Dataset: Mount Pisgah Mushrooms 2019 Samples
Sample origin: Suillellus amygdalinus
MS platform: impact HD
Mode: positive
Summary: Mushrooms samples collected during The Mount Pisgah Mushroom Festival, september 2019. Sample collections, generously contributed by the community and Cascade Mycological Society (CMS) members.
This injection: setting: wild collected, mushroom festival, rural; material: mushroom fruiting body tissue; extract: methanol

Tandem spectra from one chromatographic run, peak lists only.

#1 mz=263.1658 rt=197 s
|m/z (Th)|Relative intensity %|
|:-:|:-:|
|111.0172|9|
|122.0338|7|
|136.0517|11|
|149.0982|8|
|153.1064|6|
|163.0901|15|
|179.1108|48|
|180.1155|8|
|181.1029|17|
|191.0874|11|
|192.1191|40|
|193.1243|8|
|206.1347|10|
|218.1730|18|
|220.1529|86|
|221.1543|9|
|234.1703|7|
|236.1334|16|
|246.1705|67|
|247.1740|11|
|248.1530|7|
|263.1659|100|

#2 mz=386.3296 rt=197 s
|m/z (Th)|Relative intensity %|
|:-:|:-:|
|184.0541|12|
|236.1338|5|
|280.2166|5|
|292.2155|9|
|298.2259|100|
|299.2303|19|
|315.2538|5|
|369.3028|25|
|386.3303|16|

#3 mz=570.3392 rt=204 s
|m/z (Th)|Relative intensity %|
|:-:|:-:|
|86.0672|4|
|104.0798|28|
|184.0541|100|
|185.0570|7|
|412.2036|9|
|452.2359|6|
|534.3172|8|
|552.3279|11|
|570.3389|11|

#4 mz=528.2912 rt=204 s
|m/z (Th)|Relative intensity %|
|:-:|:-:|
|86.0673|20|
|109.0746|12|
|154.9892|17|
|155.0842|19|
|158.0957|17|
|159.0699|12|
|184.0531|13|
|229.1278|100|
|230.1317|12|
|236.1331|33|
|243.1547|13|
|269.1601|16|
|277.2026|33|
|309.0982|24|
|351.2433|46|
|352.1423|30|
|352.2482|11|
|369.2550|16|
|370.1540|16|
|431.2124|12|
|510.3388|12|
|526.3302|12|

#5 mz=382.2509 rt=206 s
|m/z (Th)|Relative intensity %|
|:-:|:-:|
|179.1096|4|
|236.1341|3|
|262.2026|9|
|290.1993|78|
|291.2029|15|
|308.2111|17|
|309.2133|3|
|364.2394|4|
|382.2512|100|

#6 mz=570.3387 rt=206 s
|m/z (Th)|Relative intensity %|
|:-:|:-:|
|86.0672|4|
|104.0801|13|
|184.0539|100|
|185.0578|7|
|412.2029|6|
|467.2934|8|
|481.2729|12|
|483.2891|48|
|484.2932|12|
|511.2859|6|
|552.3289|4|
|568.3322|7|

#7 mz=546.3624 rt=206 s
|m/z (Th)|Relative intensity %|
|:-:|:-:|
|236.1341|100|
|237.1374|10|
|390.2416|9|
|430.2746|27|
|431.2779|5|
|494.3448|19|
|495.3482|5|
|512.3558|45|
|513.3588|10|
|530.3669|22|
|531.3700|5|

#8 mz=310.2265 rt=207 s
|m/z (Th)|Relative intensity %|
|:-:|:-:|
|138.1043|26|
|264.1826|5|
|264.2185|10|
|274.2052|4|
|290.1996|5|
|292.2150|100|
|293.2185|16|
|310.2266|64|

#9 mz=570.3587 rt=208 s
|m/z (Th)|Relative intensity %|
|:-:|:-:|
|104.0801|4|
|184.0542|44|
|467.2945|18|
|468.2971|6|
|481.2741|13|
|483.2894|100|
|484.2930|27|
|485.2950|5|
|511.2852|12|
|568.3347|6|
|570.3594|25|

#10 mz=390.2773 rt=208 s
|m/z (Th)|Relative intensity %|
|:-:|:-:|
|86.0303|20|
|93.0419|6|
|104.0432|80|
|105.0458|9|
|109.0737|8|
|111.0532|9|
|120.0560|8|
|144.0777|8|
|145.0787|14|
|173.0769|6|
|184.0533|9|
|204.1420|7|
|213.1095|9|
|214.1176|5|
|215.1248|7|
|236.1337|100|
|237.1376|14|
|243.1248|6|
|276.1650|10|
|325.2068|6|
|372.2296|10|
|388.2392|8|

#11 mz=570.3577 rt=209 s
|m/z (Th)|Relative intensity %|
|:-:|:-:|
|104.0803|7|
|184.0541|61|
|465.2783|6|
|467.2937|21|
|468.2977|7|
|481.2734|21|
|482.2766|6|
|483.2896|100|
|484.2921|28|
|485.2946|5|
|509.2700|5|
|511.2842|25|
|512.2885|7|
|568.3309|11|
|570.3588|29|

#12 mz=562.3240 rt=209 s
|m/z (Th)|Relative intensity %|
|:-:|:-:|
|144.0789|5|
|184.0537|8|
|236.1341|100|
|237.1368|9|
|374.2087|4|
|388.2265|6|
|390.2407|11|
|392.2206|14|
|406.2376|17|
|446.2695|5|
|508.3230|7|
|510.3394|21|
|511.3431|5|
|526.3335|12|
|527.3341|4|
|528.3505|9|
|542.3294|7|
|544.3154|9|
|544.3425|11|
|546.3604|21|
|560.3401|6|
|562.3227|46|

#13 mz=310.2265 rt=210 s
|m/z (Th)|Relative intensity %|
|:-:|:-:|
|80.0195|5|
|192.1199|10|
|194.1360|4|
|264.2188|12|
|274.2051|4|
|290.1995|11|
|292.2151|100|
|293.2186|16|
|308.2114|11|
|310.2267|51|

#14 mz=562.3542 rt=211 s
|m/z (Th)|Relative intensity %|
|:-:|:-:|
|144.0784|5|
|184.0536|8|
|236.1341|100|
|237.1380|13|
|390.2423|12|
|446.2702|8|
|508.3237|7|
|510.3406|7|
|516.3508|4|
|526.3358|14|
|527.3392|4|
|528.3492|9|
|542.3302|6|
|544.3448|16|
|545.3459|6|
|546.3619|25|
|547.3670|5|
|560.3379|7|
|562.3561|49|

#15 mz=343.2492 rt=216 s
|m/z (Th)|Relative intensity %|
|:-:|:-:|
|133.0773|5|
|137.0365|18|
|166.1383|15|
|184.1501|100|
|185.1536|7|
|236.1338|9|

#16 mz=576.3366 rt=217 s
|m/z (Th)|Relative intensity %|
|:-:|:-:|
|144.0786|4|
|184.0540|2|
|236.1341|41|
|237.1376|5|
|388.2256|20|
|389.2297|5|
|406.2370|54|
|407.2408|12|
|408.2411|3|
|426.2436|2|
|510.3383|3|
|530.3297|3|
|558.3251|20|
|559.3285|7|
|574.3228|4|
|576.3364|100|

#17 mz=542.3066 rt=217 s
|m/z (Th)|Relative intensity %|
|:-:|:-:|
|144.0788|5|
|220.1527|5|
|229.1270|14|
|236.1337|100|
|237.1371|6|
|277.2041|4|
|351.2442|9|
|374.1643|5|
|390.2417|11|
|392.1751|18|
|393.1772|4|
|510.3392|20|
|526.3340|7|
|528.3498|32|
|529.3527|4|

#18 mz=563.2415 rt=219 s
|m/z (Th)|Relative intensity %|
|:-:|:-:|
|144.0789|4|
|184.0536|9|
|236.1340|100|
|237.1377|11|
|412.2620|8|
|444.2901|26|
|445.2935|7|
|481.2724|5|
|494.3447|25|
|495.3467|8|
|512.3550|32|
|513.3588|10|
|526.3691|10|
|544.3475|7|
|544.3772|6|
|560.3400|4|

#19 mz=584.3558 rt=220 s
|m/z (Th)|Relative intensity %|
|:-:|:-:|
|104.0800|22|
|184.0539|100|
|185.0570|7|
|412.2025|5|
|466.2512|8|
|497.3051|7|
|534.3162|8|
|584.3559|12|

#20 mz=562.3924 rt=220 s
|m/z (Th)|Relative intensity %|
|:-:|:-:|
|184.0540|5|
|236.1338|100|
|237.1374|12|
|390.2412|24|
|391.2444|6|
|412.2635|5|
|444.2901|15|
|445.2928|5|
|494.3443|23|
|495.3466|9|
|510.3390|5|
|512.3552|40|
|513.3583|14|
|526.3708|11|
|544.3792|6|
|562.3919|9|

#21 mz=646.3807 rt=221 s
|m/z (Th)|Relative intensity %|
|:-:|:-:|
|236.1336|100|
|237.1371|11|
|390.2414|5|
|494.3433|36|
|495.3466|11|
|512.3553|78|
|513.3593|25|
|514.3625|5|
|530.3663|9|
|610.3577|5|
|628.3689|16|
|629.3729|8|
|644.3647|4|
|646.3806|22|

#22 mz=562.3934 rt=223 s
|m/z (Th)|Relative intensity %|
|:-:|:-:|
|144.0790|5|
|236.1339|100|
|237.1376|12|
|372.2307|4|
|390.2414|31|
|391.2449|7|
|412.2632|4|
|444.2904|21|
|445.2941|6|
|494.3444|24|
|495.3484|8|
|512.3553|47|
|513.3589|16|
|526.3708|10|
|527.3741|4|
|544.3819|6|
|560.3422|14|
|562.3931|8|

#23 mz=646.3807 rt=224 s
|m/z (Th)|Relative intensity %|
|:-:|:-:|
|144.0787|5|
|184.0536|11|
|236.1339|74|
|237.1376|9|
|390.2424|10|
|494.3432|28|
|495.3467|10|
|512.3552|100|
|513.3590|34|
|514.3602|8|
|528.2811|6|
|530.3672|11|
|531.3699|5|
|610.3577|4|
|628.3690|17|
|629.3755|7|
|643.3539|4|
|644.3676|8|
|646.3801|29|

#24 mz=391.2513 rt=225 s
|m/z (Th)|Relative intensity %|
|:-:|:-:|
|130.0991|10|
|142.0999|7|
|180.1551|7|
|184.0538|4|
|198.1670|100|
|199.1708|13|
|236.1333|27|
|389.1874|4|
|391.2494|10|

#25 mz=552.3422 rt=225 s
|m/z (Th)|Relative intensity %|
|:-:|:-:|
|104.0801|16|
|184.0540|100|
|185.0578|6|
|236.1345|4|
|307.1395|7|
|449.2812|6|
|463.2633|5|
|465.2784|26|
|466.2822|6|
|532.3030|8|
|550.3123|10|
|552.3427|7|

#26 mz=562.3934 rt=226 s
|m/z (Th)|Relative intensity %|
|:-:|:-:|
|144.0794|4|
|236.1339|100|
|237.1370|12|
|372.2300|6|
|390.2414|49|
|391.2449|12|
|444.2904|14|
|494.3443|24|
|495.3481|8|
|512.3555|59|
|513.3592|20|
|526.3714|12|
|527.3745|4|
|530.3668|5|
|544.3818|6|
|560.3414|6|
|562.3926|10|

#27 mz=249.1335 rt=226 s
|m/z (Th)|Relative intensity %|
|:-:|:-:|
|79.0243|5|
|81.0400|17|
|91.0253|6|
|105.0429|5|
|107.0586|5|
|109.0379|21|
|119.0601|4|
|125.0348|6|
|133.0765|4|
|137.0359|100|
|138.0404|9|
|151.0549|5|
|161.0743|6|

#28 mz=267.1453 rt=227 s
|m/z (Th)|Relative intensity %|
|:-:|:-:|
|81.0403|12|
|91.0260|5|
|105.0425|5|
|106.0387|7|
|107.0589|4|
|109.0385|9|
|111.0164|5|
|119.0585|5|
|125.0348|5|
|135.0564|4|
|137.0361|100|
|138.0403|8|
|143.0619|6|
|157.0794|4|
|158.0750|4|
|174.1088|5|
|175.1274|4|
|202.1402|23|
|236.1326|5|
|265.2215|7|

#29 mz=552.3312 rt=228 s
|m/z (Th)|Relative intensity %|
|:-:|:-:|
|104.0798|17|
|124.9754|4|
|184.0541|100|
|185.0562|8|
|236.1344|5|
|463.2615|18|
|464.2636|4|
|465.2778|11|
|467.2941|5|
|534.3163|7|
|552.3307|9|

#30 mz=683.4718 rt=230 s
|m/z (Th)|Relative intensity %|
|:-:|:-:|
|351.2053|12|
|353.2211|100|
|354.2244|22|

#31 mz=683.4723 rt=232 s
|m/z (Th)|Relative intensity %|
|:-:|:-:|
|351.2053|41|
|352.2084|10|
|353.2210|100|
|354.2247|22|

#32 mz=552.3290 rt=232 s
|m/z (Th)|Relative intensity %|
|:-:|:-:|
|104.0799|13|
|124.9749|4|
|184.0541|100|
|185.0575|7|
|463.2626|11|
|465.2776|12|
|552.3313|7|

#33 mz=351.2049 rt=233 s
|m/z (Th)|Relative intensity %|
|:-:|:-:|
|81.0404|6|
|95.0571|8|
|107.0576|9|
|109.0750|12|
|119.0605|8|
|120.0555|5|
|121.0748|9|
|131.0603|7|
|133.0784|6|
|135.0557|5|
|135.0937|5|
|145.0779|7|
|147.0941|8|
|157.0797|6|
|159.0956|9|
|171.0957|10|
|173.1114|7|
|184.0538|7|
|236.1343|11|
|269.1749|6|
|349.1886|10|
|351.2051|100|

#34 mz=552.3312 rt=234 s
|m/z (Th)|Relative intensity %|
|:-:|:-:|
|104.0798|17|
|184.0539|100|
|185.0573|7|
|465.2777|21|
|466.2817|6|
|534.3169|6|
|552.3320|10|

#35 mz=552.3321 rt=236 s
|m/z (Th)|Relative intensity %|
|:-:|:-:|
|104.0801|17|
|124.9749|4|
|184.0539|100|
|185.0570|6|
|449.2816|10|
|465.2775|45|
|466.2813|15|
|493.2731|14|
|494.2782|5|
|550.3126|6|
|552.3400|11|

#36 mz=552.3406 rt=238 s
|m/z (Th)|Relative intensity %|
|:-:|:-:|
|104.0799|13|
|184.0540|63|
|353.1625|12|
|449.2819|20|
|450.2848|6|
|465.2779|100|
|466.2809|30|
|467.2867|5|
|493.2735|16|
|494.2783|5|
|550.3121|9|
|552.3460|15|

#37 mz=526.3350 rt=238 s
|m/z (Th)|Relative intensity %|
|:-:|:-:|
|236.1337|100|
|237.1373|6|
|390.2411|6|
|430.2741|6|
|494.3442|14|
|508.3243|6|
|512.3548|25|
|526.3349|9|

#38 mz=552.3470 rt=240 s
|m/z (Th)|Relative intensity %|
|:-:|:-:|
|184.0539|58|
|245.1234|4|
|290.1997|10|
|308.2107|5|
|449.2831|21|
|450.2863|5|
|463.2617|4|
|465.2777|100|
|466.2818|28|
|467.2893|7|
|493.2737|20|
|494.2769|6|
|552.3497|52|

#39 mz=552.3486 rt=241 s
|m/z (Th)|Relative intensity %|
|:-:|:-:|
|184.0541|17|
|449.2821|22|
|450.2859|6|
|465.2776|100|
|466.2813|30|
|467.2870|6|
|493.2740|25|
|494.2763|8|
|552.3503|22|

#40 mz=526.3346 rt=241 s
|m/z (Th)|Relative intensity %|
|:-:|:-:|
|144.0789|5|
|236.1339|100|
|237.1371|6|
|390.2415|14|
|430.2741|9|
|494.3441|16|
|512.3555|30|
|526.3351|10|

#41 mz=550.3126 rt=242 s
|m/z (Th)|Relative intensity %|
|:-:|:-:|
|104.0799|15|
|184.0541|100|
|185.0571|6|
|236.1337|4|
|290.1998|5|
|449.2822|7|
|463.2620|6|
|465.2785|32|
|466.2818|7|
|493.2749|8|
|550.3127|12|

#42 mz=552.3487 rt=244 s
|m/z (Th)|Relative intensity %|
|:-:|:-:|
|104.0799|11|
|184.0539|64|
|449.2835|20|
|450.2869|7|
|463.2627|18|
|464.2663|4|
|465.2784|100|
|466.2809|27|
|467.2862|6|
|493.2739|28|
|494.2782|9|
|532.3008|5|
|550.3134|15|
|552.3483|18|

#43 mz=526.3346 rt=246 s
|m/z (Th)|Relative intensity %|
|:-:|:-:|
|144.0792|5|
|236.1341|73|
|237.1369|6|
|390.2415|13|
|423.2682|5|
|451.2641|4|
|494.3446|6|
|510.3397|13|
|511.3431|3|
|512.3552|14|
|526.3351|100|

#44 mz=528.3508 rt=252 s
|m/z (Th)|Relative intensity %|
|:-:|:-:|
|144.0791|5|
|236.1338|100|
|237.1370|12|
|390.2414|5|
|423.2689|9|
|451.2645|7|
|510.3394|27|
|511.3430|9|
|528.3505|48|

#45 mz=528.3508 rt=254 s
|m/z (Th)|Relative intensity %|
|:-:|:-:|
|144.0792|5|
|236.1340|100|
|237.1372|12|
|423.2683|9|
|428.2595|6|
|451.2642|9|
|510.3399|33|
|511.3441|11|
|525.3517|6|
|526.3484|5|
|528.3511|69|

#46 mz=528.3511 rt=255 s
|m/z (Th)|Relative intensity %|
|:-:|:-:|
|144.0791|5|
|236.1341|100|
|237.1374|12|
|423.2697|7|
|428.2597|4|
|451.2637|7|
|510.3401|25|
|511.3438|8|
|525.3514|12|
|526.3485|8|
|528.3512|57|

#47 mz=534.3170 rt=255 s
|m/z (Th)|Relative intensity %|
|:-:|:-:|
|104.0800|20|
|124.9750|4|
|184.0540|100|
|185.0575|6|
|518.3212|11|
|534.3168|11|

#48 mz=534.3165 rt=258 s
|m/z (Th)|Relative intensity %|
|:-:|:-:|
|104.0801|13|
|124.9750|4|
|184.0540|100|
|185.0577|7|
|433.2872|5|
|449.2825|27|
|450.2859|5|
|534.3171|11|

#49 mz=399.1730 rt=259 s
|m/z (Th)|Relative intensity %|
|:-:|:-:|
|163.0179|100|
|164.0206|12|
|191.1245|4|
|255.0873|52|
|256.0908|12|
|271.1201|19|
|273.0990|25|
|353.1646|8|
|381.1624|13|

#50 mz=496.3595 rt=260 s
|m/z (Th)|Relative intensity %|
|:-:|:-:|
|144.0789|4|
|236.1339|100|
|237.1372|12|
|478.3487|13|
|479.3523|4|
|496.3598|69|

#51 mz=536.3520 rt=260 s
|m/z (Th)|Relative intensity %|
|:-:|:-:|
|104.0799|11|
|184.0539|56|
|431.2710|7|
|433.2868|18|
|434.2906|5|
|447.2668|31|
|448.2701|8|
|449.2822|100|
|450.2861|27|
|459.2670|11|
|477.2784|6|
|534.3196|8|
|536.3514|18|

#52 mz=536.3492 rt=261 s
|m/z (Th)|Relative intensity %|
|:-:|:-:|
|104.0798|25|
|184.0540|100|
|185.0572|6|
|431.2710|7|
|433.2863|13|
|447.2668|39|
|448.2700|10|
|449.2824|68|
|450.2857|18|
|451.2908|4|
|459.2671|9|
|477.2773|4|
|520.3372|5|
|534.3179|15|
|536.3505|14|

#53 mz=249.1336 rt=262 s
|m/z (Th)|Relative intensity %|
|:-:|:-:|
|79.0236|6|
|81.0402|17|
|91.0259|5|
|95.0568|6|
|105.0428|7|
|107.0589|5|
|109.0383|18|
|119.0602|5|
|135.0567|4|
|137.0360|100|
|138.0406|7|
|161.0757|5|
|236.1343|16|

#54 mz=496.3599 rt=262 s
|m/z (Th)|Relative intensity %|
|:-:|:-:|
|144.0790|6|
|222.1167|5|
|236.1337|100|
|237.1371|11|
|478.3483|18|
|479.3514|6|
|496.3593|99|

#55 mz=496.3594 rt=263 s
|m/z (Th)|Relative intensity %|
|:-:|:-:|
|144.0791|5|
|236.1340|100|
|237.1368|12|
|478.3488|12|
|479.3521|4|
|496.3599|62|

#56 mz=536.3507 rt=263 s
|m/z (Th)|Relative intensity %|
|:-:|:-:|
|104.0801|10|
|184.0541|57|
|185.0574|4|
|236.1336|5|
|431.2709|21|
|432.2748|5|
|433.2863|16|
|434.2907|5|
|447.2670|100|
|448.2707|23|
|449.2831|96|
|450.2864|26|
|451.2922|6|
|459.2672|8|
|475.2635|17|
|476.2675|5|
|477.2769|5|
|534.3367|11|
|536.3506|18|

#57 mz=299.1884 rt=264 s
|m/z (Th)|Relative intensity %|
|:-:|:-:|
|105.0429|7|
|107.0588|7|
|109.0747|7|
|119.0609|7|
|121.0770|7|
|131.0612|15|
|133.0782|5|
|141.0490|5|
|143.0625|9|
|145.0783|100|
|146.0820|13|
|147.0932|9|
|157.0782|5|
|159.0969|7|
|169.0812|14|
|183.0975|6|
|195.0992|8|
|197.1128|8|
|253.1820|6|
|284.1616|7|
|286.0729|36|
|299.1888|37|

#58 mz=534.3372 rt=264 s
|m/z (Th)|Relative intensity %|
|:-:|:-:|
|184.0540|19|
|236.1338|4|
|431.2715|19|
|432.2744|6|
|447.2670|100|
|448.2704|30|
|449.2792|11|
|475.2630|16|
|476.2659|5|
|534.3364|9|

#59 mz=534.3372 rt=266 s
|m/z (Th)|Relative intensity %|
|:-:|:-:|
|104.0800|7|
|184.0539|32|
|236.1342|5|
|431.2713|21|
|432.2754|6|
|433.2867|11|
|447.2669|100|
|448.2702|27|
|449.2815|56|
|450.2858|11|
|459.2666|6|
|475.2632|15|
|476.2671|4|
|534.3369|10|

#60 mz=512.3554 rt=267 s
|m/z (Th)|Relative intensity %|
|:-:|:-:|
|144.0791|5|
|236.1340|100|
|237.1371|10|
|494.3444|12|
|496.3594|17|
|498.3757|11|
|512.3555|99|

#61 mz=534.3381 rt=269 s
|m/z (Th)|Relative intensity %|
|:-:|:-:|
|104.0797|5|
|184.0541|41|
|236.1337|9|
|431.2721|18|
|432.2733|5|
|433.2865|9|
|447.2669|100|
|448.2696|28|
|449.2820|56|
|450.2862|10|
|451.2974|18|
|475.2617|16|
|476.2650|6|
|477.2741|4|
|531.3656|6|
|532.3775|5|
|534.3374|8|

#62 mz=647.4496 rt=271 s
|m/z (Th)|Relative intensity %|
|:-:|:-:|
|333.1939|10|
|335.2094|100|
|336.2128|20|

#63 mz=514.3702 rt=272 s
|m/z (Th)|Relative intensity %|
|:-:|:-:|
|144.0790|5|
|236.1338|100|
|237.1370|11|
|494.3445|10|
|496.3593|9|
|498.3752|19|
|499.3788|4|
|512.3552|81|
|514.3688|18|
